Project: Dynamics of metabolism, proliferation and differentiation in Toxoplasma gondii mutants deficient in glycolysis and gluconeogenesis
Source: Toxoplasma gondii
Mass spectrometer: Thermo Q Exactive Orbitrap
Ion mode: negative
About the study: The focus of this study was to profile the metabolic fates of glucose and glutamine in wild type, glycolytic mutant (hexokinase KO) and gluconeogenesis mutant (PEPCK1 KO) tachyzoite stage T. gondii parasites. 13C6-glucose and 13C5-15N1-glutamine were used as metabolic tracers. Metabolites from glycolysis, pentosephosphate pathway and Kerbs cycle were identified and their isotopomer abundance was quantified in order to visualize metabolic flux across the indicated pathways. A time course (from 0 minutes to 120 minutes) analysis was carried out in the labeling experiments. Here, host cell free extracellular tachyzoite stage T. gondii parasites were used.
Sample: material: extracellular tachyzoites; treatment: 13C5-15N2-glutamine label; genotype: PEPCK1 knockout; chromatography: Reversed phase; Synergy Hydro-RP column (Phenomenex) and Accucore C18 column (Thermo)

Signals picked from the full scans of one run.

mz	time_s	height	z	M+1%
219.086	994	8.4e4	-	-
309.207	994	7.5e4	-	-
817.452	994	6.8e4	-	-
266.052	994	6.8e4	-	-
624.953	994	6.3e4	-	-
125.096	994	8.5e4	-	-
794.547	994	6.2e4	-	-
197.044	994	6.0e4	-	-
994.937	995	8.4e4	-	-
113.925	995	3.4e5	-	-
418.167	995	3.3e5	-	-
111.019	995	2.8e5	-	-
117.918	995	2.6e5	-	-
344.978	995	2.5e5	-	-
138.018	995	2.3e5	-	-
334.251	995	2.1e5	-	-
211.133	995	1.8e5	-	-
453.287	995	1.7e5	-	-
674.949	995	1.6e5	-	-
306.918	995	1.6e5	-	-
151.039	995	1.5e5	-	-
151.995	995	1.3e5	-	-
292.103	995	1.3e5	-	-
456.333	995	1.2e5	-	-
324.171	995	1.1e5	-	-
129.974	995	1.1e5	-	-
267.143	995	1.1e5	-	-
238.931	995	1.1e5	-	-
451.291	995	1.0e5	-	-
171.026	995	1.0e5	-	-
449.338	995	9.4e4	-	-
321.210	995	9.1e4	-	-
490.302	995	9.1e4	-	-
595.966	995	8.9e4	-	-
251.148	995	8.8e4	-	-
378.275	995	8.5e4	-	-
623.344	995	8.2e4	-	-
220.146	995	7.9e4	-	-
321.174	995	7.8e4	-	-
361.998	995	7.8e4	-	-
629.406	995	7.5e4	-	-
281.248	995	7.0e4	-	-
211.060	995	7.0e4	-	-
745.956	995	7.0e4	-	-
366.143	995	6.7e4	-	-
255.160	995	6.6e4	-	-
201.149	995	6.4e4	-	-
336.248	995	6.3e4	-	-
298.246	995	6.3e4	-	-
144.065	995	6.2e4	-	-
299.258	996	2.1e5	-	-
119.946	996	1.7e5	-	-
641.384	996	1.2e5	-	-
798.524	996	7.6e4	-	-
185.044	996	7.1e4	-	-
207.050	996	1.4e5	-	-
130.050	996	8.2e4	-	-
287.971	996	7.1e4	-	-
396.184	996	6.8e4	-	-
277.059	996	6.7e4	-	-
180.988	996	1.4e5	-	-
842.464	997	9.6e4	-	-
895.946	997	9.1e4	-	-
416.283	997	8.1e4	-	-
227.092	997	7.7e4	-	-
303.144	997	7.1e4	-	-
692.459	997	6.5e4	-	-
670.414	997	6.4e4	-	-
572.326	997	1.3e5	-	-
805.578	997	1.1e5	-	-
556.258	997	1.0e5	1	48
430.973	997	9.9e4	-	-
788.417	997	8.5e4	-	-
191.006	997	6.9e4	-	-
709.609	997	6.5e4	-	-
620.375	997	6.5e4	-	-
146.907	997	6.4e4	-	-
360.267	998	2.4e5	-	-
362.264	998	8.8e4	-	-
219.983	998	7.2e4	-	-
193.050	998	7.5e4	-	-
595.966	998	6.7e4	-	-
378.192	998	6.1e4	-	-
215.009	998	9.2e4	-	-
139.006	998	6.4e4	-	-
677.495	998	6.1e4	-	-
171.026	999	1.1e5	-	-
229.107	999	7.6e4	-	-
545.970	999	7.2e4	-	-
856.606	999	9.6e4	-	-
830.454	999	8.9e4	-	-
397.078	999	8.3e4	-	-
163.039	999	1.0e5	-	-
128.034	999	7.6e4	-	-
310.156	1000	6.7e4	-	-
797.512	1000	6.4e4	-	-
494.261	1000	2.0e5	-	-
242.175	1000	1.7e5	-	-
191.006	1000	1.2e5	-	-
295.137	1000	1.1e5	-	-
456.252	1000	9.9e4	-	-
447.218	1000	9.7e4	-	-
296.890	1000	6.4e4	-	-
433.127	1001	8.4e4	-	-
419.170	1001	7.0e4	-	-
663.479	1001	1.5e5	-	-
339.215	1001	7.4e4	-	-
455.250	1001	2.6e5	-	-
445.221	1001	2.1e5	-	-
847.646	1001	1.1e5	-	-
818.591	1001	8.4e4	-	-
858.618	1001	6.0e4	-	-
198.896	1002	9.4e4	-	-
822.576	1002	8.8e4	-	-
544.350	1002	1.1e5	-	-
430.176	1002	1.2e5	-	-
692.458	1002	7.3e4	-	-
746.504	1002	7.2e4	-	-
670.414	1002	7.0e4	-	-
272.231	1002	2.8e5	-	-
124.000	1002	2.0e5	-	-
197.026	1002	7.6e4	-	-
284.114	1002	7.2e4	-	-
169.024	1003	8.5e4	-	-
115.002	1003	6.1e4	-	-
142.928	1003	1.5e5	-	-
139.943	1003	1.3e5	-	-
267.143	1003	1.1e5	-	-
709.609	1003	1.1e5	-	-
945.483	1003	6.7e4	-	-
329.248	1003	6.5e4	-	-
256.059	1003	6.3e4	-	-
473.282	1003	2.6e5	-	-
656.575	1003	1.9e5	-	-
810.527	1003	1.3e5	-	-
566.328	1003	7.3e4	-	-
307.204	1003	7.2e4	-	-
160.934	1004	2.4e5	-	-
398.229	1004	1.5e5	-	-
691.394	1004	1.1e5	-	-
246.055	1004	1.0e5	-	-
690.603	1004	8.7e4	-	-
685.591	1004	7.4e4	-	-
151.025	1004	7.3e4	-	-
138.889	1004	6.9e4	-	-
574.269	1004	6.7e4	-	-
570.288	1004	6.6e4	-	-
145.922	1004	3.1e5	-	-
169.833	1004	2.7e5	-	-
167.835	1004	2.6e5	-	-
132.899	1004	2.6e5	-	-
768.507	1004	2.2e5	1	44
325.132	1004	2.1e5	-	-
137.890	1004	1.9e5	-	-
196.900	1004	1.7e5	-	-
277.184	1004	1.5e5	-	-
346.100	1004	1.3e5	-	-
416.284	1004	1.3e5	-	-
785.514	1004	1.1e5	-	-
431.192	1004	1.1e5	-	-
329.152	1004	1.1e5	-	-
215.032	1004	9.7e4	-	-
443.259	1004	9.6e4	-	-
277.059	1004	8.9e4	-	-
941.204	1004	8.2e4	1	73
521.329	1004	7.8e4	-	-
396.184	1004	6.3e4	-	-
447.255	1004	6.1e4	-	-
682.592	1004	3.1e5	1	56
680.574	1004	2.3e5	1	45
644.395	1004	2.3e5	-	-
331.248	1004	2.3e5	-	-
202.964	1004	2.2e5	-	-
757.557	1004	1.6e5	-	-
697.349	1004	1.6e5	1	49
184.933	1004	1.6e5	-	-
213.014	1004	1.4e5	-	-
485.282	1004	1.2e5	-	-
171.830	1004	1.2e5	-	-
658.572	1004	1.1e5	-	-
921.605	1004	9.4e4	-	-
351.148	1004	9.2e4	-	-
441.262	1004	8.9e4	-	-
211.060	1004	8.3e4	-	-
229.144	1004	8.1e4	-	-
693.622	1004	8.0e4	-	-
378.192	1004	7.6e4	-	-
722.372	1004	7.2e4	-	-
266.052	1004	7.2e4	-	-
718.475	1004	7.2e4	-	-
162.930	1004	7.1e4	-	-
269.139	1004	6.6e4	-	-
811.530	1004	6.5e4	-	-
152.034	1004	6.1e4	-	-
181.013	1005	8.6e4	-	-
227.201	1005	8.5e4	-	-
705.614	1005	8.0e4	-	-
377.085	1005	7.0e4	-	-
294.179	1005	1.4e5	-	-
481.313	1005	1.4e5	-	-
657.578	1005	1.0e5	-	-
729.614	1005	9.9e4	-	-
196.024	1005	9.9e4	-	-
732.633	1005	9.8e4	-	-
404.161	1005	9.1e4	-	-
298.247	1005	8.3e4	-	-
852.498	1005	6.8e4	-	-
798.525	1005	8.3e4	-	-
234.157	1005	1.1e5	-	-
253.217	1005	8.3e4	-	-
154.013	1006	9.7e4	-	-
169.024	1006	7.7e4	-	-
117.924	1006	6.7e4	-	-
249.807	1006	6.1e4	-	-
257.139	1006	6.3e4	-	-
243.160	1006	8.5e4	-	-
800.496	1006	7.8e4	-	-
396.258	1006	6.0e4	-	-
640.382	1006	3.3e5	-	-
163.002	1006	1.3e5	-	-
670.413	1006	1.0e5	-	-
490.302	1006	9.6e4	-	-
241.144	1006	9.5e4	-	-
696.394	1006	9.4e4	-	-
259.064	1006	8.5e4	-	-
205.050	1006	6.0e4	-	-
105.959	1007	1.9e5	-	-
215.009	1007	8.4e4	-	-
283.137	1007	6.3e4	-	-
239.165	1007	6.1e4	-	-
310.156	1007	7.4e4	-	-
186.112	1007	7.2e4	-	-
387.114	1007	6.8e4	-	-
189.076	1007	6.7e4	-	-
353.248	1007	2.1e5	-	-
118.931	1007	1.2e5	-	-
162.981	1007	7.3e4	-	-
212.910	1007	6.4e4	-	-
818.591	1008	9.7e4	-	-
380.976	1008	9.3e4	-	-
831.659	1008	9.2e4	-	-
595.966	1008	7.8e4	-	-
177.018	1008	7.1e4	-	-
576.358	1008	6.6e4	-	-
157.010	1008	6.0e4	-	-
101.023	1008	1.0e5	-	-
130.050	1008	8.2e4	-	-
138.012	1008	8.0e4	-	-
142.980	1008	7.9e4	-	-
895.946	1008	6.8e4	-	-
486.154	1008	6.5e4	-	-
111.007	1008	6.4e4	-	-
134.048	1008	6.2e4	-	-
174.886	1008	6.0e4	-	-
451.086	1008	6.0e4	-	-
723.423	1008	2.8e5	-	-
284.113	1008	6.7e4	-	-
773.369	1009	3.4e5	1	44
669.418	1009	2.8e5	-	-
641.384	1009	1.7e5	-	-
527.338	1009	1.7e5	-	-
787.524	1009	1.4e5	-	-
292.103	1009	1.3e5	-	-
696.448	1009	9.5e4	-	-
797.512	1009	7.9e4	-	-
241.108	1009	7.0e4	-	-
888.567	1009	7.0e4	-	-
786.520	1009	6.9e4	-	-
801.500	1009	6.2e4	-	-
691.510	1009	1.8e5	-	-
684.588	1009	1.2e5	-	-
337.184	1009	1.0e5	-	-
775.484	1009	9.9e4	-	-
295.137	1009	9.8e4	-	-
817.450	1009	9.3e4	-	-
746.450	1009	7.2e4	-	-
340.203	1009	2.5e5	-	-
696.355	1009	2.4e5	-	-
121.003	1009	2.1e5	-	-
676.492	1009	1.8e5	-	-
695.391	1009	1.6e5	-	-
724.426	1009	1.3e5	-	-
666.604	1009	1.3e5	-	-
719.533	1009	1.0e5	-	-
765.503	1009	7.4e4	-	-
944.939	1009	2.1e5	1	28
731.630	1009	1.6e5	-	-
718.359	1009	1.4e5	1	52
778.559	1009	1.4e5	-	-
762.464	1009	1.3e5	1	50
718.475	1009	8.4e4	-	-
411.348	1009	8.0e4	-	-
361.998	1009	7.7e4	-	-
885.548	1009	7.7e4	-	-
528.341	1009	7.1e4	-	-
213.149	1009	6.2e4	-	-
233.102	1010	1.0e5	-	-
645.326	1010	9.8e4	-	-
289.129	1010	8.2e4	-	-
211.060	1010	7.9e4	-	-
794.546	1010	7.8e4	-	-
404.151	1010	6.7e4	-	-
690.603	1010	8.7e4	-	-
256.059	1010	7.6e4	-	-
121.943	1010	7.3e4	-	-
776.479	1010	7.3e4	-	-
198.896	1010	6.6e4	-	-
746.504	1010	6.0e4	-	-
194.081	1011	1.1e5	-	-
657.578	1011	7.9e4	-	-
173.044	1011	6.7e4	-	-
377.085	1011	7.3e4	-	-
619.327	1011	1.7e5	-	-
473.305	1012	1.8e5	1	41
368.267	1012	1.0e5	-	-
191.006	1012	9.9e4	-	-
170.089	1012	8.2e4	-	-
215.009	1012	8.1e4	-	-
212.910	1012	7.1e4	-	-
253.144	1013	7.0e4	-	-
193.086	1013	1.0e5	-	-
441.252	1013	1.9e5	-	-
390.314	1013	1.1e5	-	-
570.287	1013	1.1e5	-	-
174.886	1013	7.5e4	-	-
209.081	1013	6.5e4	-	-
193.050	1013	6.4e4	-	-
144.065	1014	7.3e4	-	-
794.546	1014	6.0e4	-	-
645.326	1014	8.1e4	-	-
197.026	1014	6.9e4	-	-
101.979	1015	1.7e5	-	-
212.998	1015	7.4e4	-	-
327.253	1015	6.9e4	-	-
455.316	1015	1.1e5	-	-
748.520	1015	1.8e5	-	-
761.469	1015	1.7e5	-	-
172.957	1015	1.1e5	-	-
370.130	1015	9.8e4	-	-
407.299	1015	9.7e4	-	-
677.495	1015	8.1e4	-	-
785.513	1015	1.9e5	1	39
706.383	1015	1.7e5	-	-
774.481	1015	1.7e5	-	-
383.142	1015	1.7e5	-	-
396.145	1015	1.6e5	-	-
809.505	1015	1.5e5	-	-
888.567	1015	1.5e5	-	-
667.418	1015	1.3e5	-	-
845.949	1015	1.3e5	-	-
786.480	1015	1.2e5	-	-
474.285	1015	1.1e5	-	-
267.143	1015	1.1e5	-	-
571.289	1015	1.1e5	-	-
834.614	1015	8.7e4	-	-
800.496	1015	8.7e4	-	-
545.969	1015	8.0e4	-	-
806.586	1015	7.4e4	-	-
609.429	1015	7.0e4	-	-
227.092	1015	7.0e4	-	-
765.503	1015	6.7e4	-	-
823.521	1015	6.3e4	-	-
828.452	1016	1.6e5	1	58
195.065	1016	1.4e5	-	-
163.039	1016	1.4e5	-	-
211.097	1016	1.4e5	-	-
141.966	1016	1.1e5	-	-
146.907	1016	1.1e5	-	-
620.328	1016	8.4e4	-	-
253.144	1016	8.3e4	-	-
693.468	1016	6.6e4	-	-
185.044	1016	6.6e4	-	-
168.985	1016	1.1e5	-	-
187.060	1016	1.0e5	-	-
486.154	1016	9.6e4	-	-
693.622	1016	9.4e4	-	-
847.645	1016	8.9e4	-	-
385.139	1016	6.2e4	-	-
715.511	1017	2.5e5	-	-
722.505	1017	2.5e5	-	-
796.511	1017	2.4e5	-	-
321.210	1017	1.9e5	-	-
831.594	1017	1.6e5	-	-
774.536	1017	1.4e5	-	-
620.357	1017	1.2e5	-	-
842.466	1017	1.1e5	-	-
718.475	1017	1.0e5	-	-
830.453	1017	1.0e5	-	-
746.450	1017	7.7e4	-	-
726.962	1017	6.0e4	-	-
485.281	1017	1.6e5	-	-
211.060	1017	9.9e4	-	-
177.018	1017	9.2e4	-	-
251.148	1017	8.0e4	-	-
303.144	1017	7.1e4	-	-
801.500	1017	6.3e4	-	-
121.028	1017	3.1e5	-	-
323.133	1017	1.8e5	-	-
233.102	1017	1.4e5	-	-
215.075	1017	1.1e5	-	-
